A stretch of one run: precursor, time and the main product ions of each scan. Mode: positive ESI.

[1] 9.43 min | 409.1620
182.090 100
310.048 79
221.088 77
235.961 70
289.102 55
225.943 50
316.000 50
153.023 41
304.849 28
304.869 12
180.920 10
236.039 3
153.070 2

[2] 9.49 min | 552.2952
248.128 100
229.122 37
494.253 32
305.176 20
247.133 19
458.234 16
215.107 14
228.104 9
446.233 7
444.212 7
227.140 6
435.338 6
269.153 6
403.216 5
386.214 5
227.108 5
480.239 5
344.200 5
412.328 5
476.238 4
450.237 4
287.160 3
414.209 3
432.215 3
386.175 3
136.076 3
214.124 3
406.105 2
440.260 2
477.246 2
146.062 2

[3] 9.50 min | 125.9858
84.960 100
40.969 49
85.919 2
84.996 2

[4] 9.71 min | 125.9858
40.969 100
54.033 59
56.965 20

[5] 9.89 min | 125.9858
40.970 100
41.001 4

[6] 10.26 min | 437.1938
437.194 100
133.100 39
180.078 32
95.086 19
81.068 12
162.022 9
122.032 9
120.079 7
246.090 6
178.174 4
315.127 3
43.052 2
180.145 2
133.141 1

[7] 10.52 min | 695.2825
359.137 100
196.113 85
500.167 13
207.013 11
71.086 8
167.072 7
154.064 7
130.067 7
385.121 7
540.438 6
359.379 6
498.157 6
540.197 5
360.062 5
164.030 5
345.092 4
359.193 4
168.079 4
156.078 4
360.133 3
360.709 3
337.158 3
609.165 3
218.093 2
359.045 2
133.050 2
196.799 2

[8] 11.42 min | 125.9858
40.969 100
42.033 41
57.934 38
40.998 5

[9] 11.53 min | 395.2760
124.939 100
246.053 49
198.941 44
230.221 37
193.082 36
345.171 24
166.121 15
193.144 14
149.023 11
124.993 5

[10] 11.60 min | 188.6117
120.045 100
102.954 64
180.081 42
120.087 9
102.978 6
61.927 3

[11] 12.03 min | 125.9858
84.959 100
40.969 63
109.085 54
42.033 51
109.099 33
56.962 26
112.947 20
57.934 10
109.130 5
85.053 4
84.992 3
83.940 3

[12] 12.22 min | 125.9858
40.970 100
84.960 24
57.936 11

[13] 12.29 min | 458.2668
458.268 100
76.038 33
275.114 29
189.026 10
132.079 9
81.069 7
369.159 6

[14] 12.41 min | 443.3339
443.334 100
182.081 18
383.158 15
365.146 6
355.164 5
83.083 4
184.075 3
268.263 3
238.908 3
407.252 3
283.170 2
361.134 2
375.130 2
140.072 1
319.262 1
441.307 1
159.118 1
403.317 1
137.847 1
365.688 1
384.241 1
95.086 1
440.856 1
379.299 1
83.101 1
441.001 1
441.139 1
160.818 1

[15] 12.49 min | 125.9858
84.959 100
40.969 12
109.039 7
97.953 4
99.964 4
49.011 4
84.993 3

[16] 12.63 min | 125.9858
84.959 100
57.935 11
85.946 10
98.131 2

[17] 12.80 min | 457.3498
457.350 100
69.068 22
261.130 22
296.197 22
267.140 19
55.054 16
261.146 16
124.124 14
375.166 11
280.199 10
297.124 9
164.987 9
56.966 6
279.858 5
414.167 5
363.934 4
422.890 3
304.188 3
123.126 2
311.784 1
56.980 1
261.190 1
165.030 1

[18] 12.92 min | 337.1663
337.166 100
225.042 20
182.081 17
196.112 14
199.025 10
335.152 9
170.996 8
239.059 6
185.009 5
267.088 5
295.120 4
237.118 4
213.039 4
307.118 3
240.058 3
211.026 3
225.279 2
139.007 2
253.079 2
319.220 2
215.070 2
296.110 2
239.784 2
166.999 1
247.095 1
200.970 1
209.012 1
196.162 1
111.117 1
171.137 1
247.247 1
197.117 1
217.029 1

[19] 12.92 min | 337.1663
170.995 100
182.080 84
337.164 57
196.113 43
156.979 40
225.042 38
165.020 32
185.010 23
335.151 20
267.088 19
182.993 18
294.255 17
179.035 17
197.009 15
181.051 15
168.979 14
130.065 13
224.985 13
112.990 13
265.073 13
199.027 12
235.095 11
191.038 10
207.029 10
167.036 10
292.169 9
125.020 9
211.026 8
165.053 7
201.076 7
148.988 7
184.831 6
139.006 6
279.091 5
195.065 4
286.710 4

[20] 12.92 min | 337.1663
124.990 100
196.112 67
181.088 48
122.973 44
112.990 42
139.005 40
98.974 35
110.973 34
148.990 25
171.002 23
125.021 20
136.989 18
156.979 17
182.080 16
115.056 16
163.005 15
154.997 15
179.034 15
200.071 13
153.019 13
84.958 12
140.071 12
117.056 11
149.995 10
116.949 9
154.064 8
98.059 8
167.074 7
178.033 7
168.977 6
169.078 6
150.981 5
185.006 5
127.004 5
290.153 5
176.004 5

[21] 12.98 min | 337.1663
337.164 100
196.111 38
277.176 14
239.057 12
185.012 12
225.045 12
182.081 10
194.020 9
240.057 8
170.993 7
333.133 7
332.129 6
335.152 5
281.264 5
193.053 4
179.033 3
165.022 3
277.211 1
307.124 1
196.162 1

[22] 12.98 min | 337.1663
196.111 100
182.990 63
199.024 44
182.081 37
170.997 36
185.012 33
227.057 32
201.072 31
239.057 30
225.041 29
167.000 28
124.990 25
247.100 24
163.005 19
209.084 18
278.079 13
329.099 12
210.996 12
247.933 11
129.050 10
130.065 10
165.018 10
277.139 9
197.010 9
301.031 7
211.025 7
183.074 6
247.117 5
69.067 5
153.019 3
167.032 3
201.140 2
199.055 2

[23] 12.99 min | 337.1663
122.973 100
167.036 68
98.973 56
196.111 56
136.990 45
124.990 44
156.978 44
98.060 40
112.988 33
209.015 28
151.004 28
182.094 27
142.998 24
88.040 21
148.990 21
222.015 21
135.980 19
319.270 18
170.993 15
163.001 13
94.894 13
79.053 8
297.082 8
198.176 6
139.006 5
196.148 4
319.294 4
123.006 4
181.087 3
209.053 3
136.076 3
154.897 3
167.079 2
168.081 2

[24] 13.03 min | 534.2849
486.265 100
428.223 36
410.211 35
468.253 27
382.216 14
501.287 8
198.127 6
214.121 5
440.221 5
487.267 4
304.168 4
198.090 3
396.196 3
394.214 3
360.160 3
414.206 3
426.206 3
382.180 3
443.242 3
186.127 2
215.107 2
170.059 2
230.117 2
263.166 2
266.154 2

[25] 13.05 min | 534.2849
486.264 100
410.211 55
428.221 39
468.254 33
382.217 11
440.223 8
214.122 6
198.127 6
396.197 6
501.288 5
213.091 5
215.106 5
196.112 4
487.268 4
382.180 3
184.076 3
394.216 3
161.061 3
414.205 3
201.125 2
202.122 2
172.111 2

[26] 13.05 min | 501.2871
501.287 100
486.264 98
198.128 30
444.254 18
428.220 5
468.253 4
410.212 4
426.241 4
487.267 3
443.242 3
430.238 2
376.190 2
130.065 2

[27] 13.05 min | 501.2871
410.211 100
198.128 81
428.222 45
382.215 45
468.253 27
486.262 24
382.181 13
156.080 13
130.065 11
250.158 10
183.103 9
274.158 8
155.074 8
394.215 8
175.075 7
196.111 7
276.174 7
395.188 7
367.193 6
248.144 5
368.199 5
210.127 5
342.148 5
396.195 5
181.098 5
201.092 5
154.065 5
170.095 5
169.088 5
312.138 5
314.153 4
168.080 4
149.059 4
340.169 4
414.205 4
383.219 4

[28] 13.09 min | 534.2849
486.264 100
410.211 39
468.253 35
428.222 34
382.216 16
198.128 7
501.288 7
214.123 7
213.090 5
274.160 4
198.090 4
487.266 4
130.065 4
443.248 4
382.180 4
340.167 3
396.195 3
199.097 3
170.059 3
218.097 3
215.106 3
400.223 3
414.206 3
137.057 3
211.076 3
184.076 3
226.100 2
229.120 2
402.239 2
450.238 2
131.085 2
272.133 2
236.141 2
395.189 2
412.224 2
216.118 2

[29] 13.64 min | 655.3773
655.377 100
59.060 84
638.309 17
587.416 5
651.793 4
597.327 3
158.938 3
651.209 3

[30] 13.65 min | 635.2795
375.283 100
185.100 71
635.275 69
487.359 57
277.201 54
518.315 21
375.319 13
365.977 10
375.385 4

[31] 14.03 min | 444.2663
444.261 100
184.888 42
399.324 38
403.294 33
96.088 17
255.126 16
441.815 9
416.251 7
124.086 7
339.320 5
182.079 3
184.948 2
442.533 2

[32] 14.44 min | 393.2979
97.063 100
393.295 88
216.065 34
269.192 29
375.252 27
197.121 25
320.300 18
352.196 18
305.259 14
89.060 11
375.326 10
305.811 8
97.115 5

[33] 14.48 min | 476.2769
476.274 100
448.230 22
109.099 15
291.174 12
234.087 9
382.766 6
473.947 5
474.058 5
277.286 3

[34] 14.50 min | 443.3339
443.334 100
203.144 17
241.162 10
365.150 10
182.079 9
41.039 8
325.258 8
159.079 8
285.190 7
341.245 6
185.132 4
159.092 3
425.296 3
383.159 3
285.212 3
355.160 3
203.173 2
285.271 1

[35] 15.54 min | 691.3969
691.398 100
519.307 31
59.059 29
403.321 13
603.388 4
289.113 4
688.275 3
687.980 2
403.366 2

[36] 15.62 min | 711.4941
59.060 100
711.495 87
670.346 10
475.289 10
423.319 10
578.077 7
650.410 3
515.682 2

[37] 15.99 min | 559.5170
559.516 100
335.006 21
135.002 15
89.058 12
335.214 4
459.344 2
144.993 1

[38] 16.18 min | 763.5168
101.071 100
59.060 29
60.044 13
101.124 2

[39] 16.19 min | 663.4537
495.265 100
439.201 61
383.140 19
551.326 14
57.070 7
327.077 4
663.463 3
495.344 2

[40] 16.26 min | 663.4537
495.265 100
439.202 47
383.140 16
551.326 12
327.078 8
663.460 6
496.268 4
57.069 3
363.175 3
552.330 2
440.199 2

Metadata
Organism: Aspergillus section Flavi
Acquired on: Agilent Quadrupole Time-of-Flight LC/MS
Material: agar culture plugs
Time: 7 days
Medium: Czapek yeast agar (CYA)
Extract: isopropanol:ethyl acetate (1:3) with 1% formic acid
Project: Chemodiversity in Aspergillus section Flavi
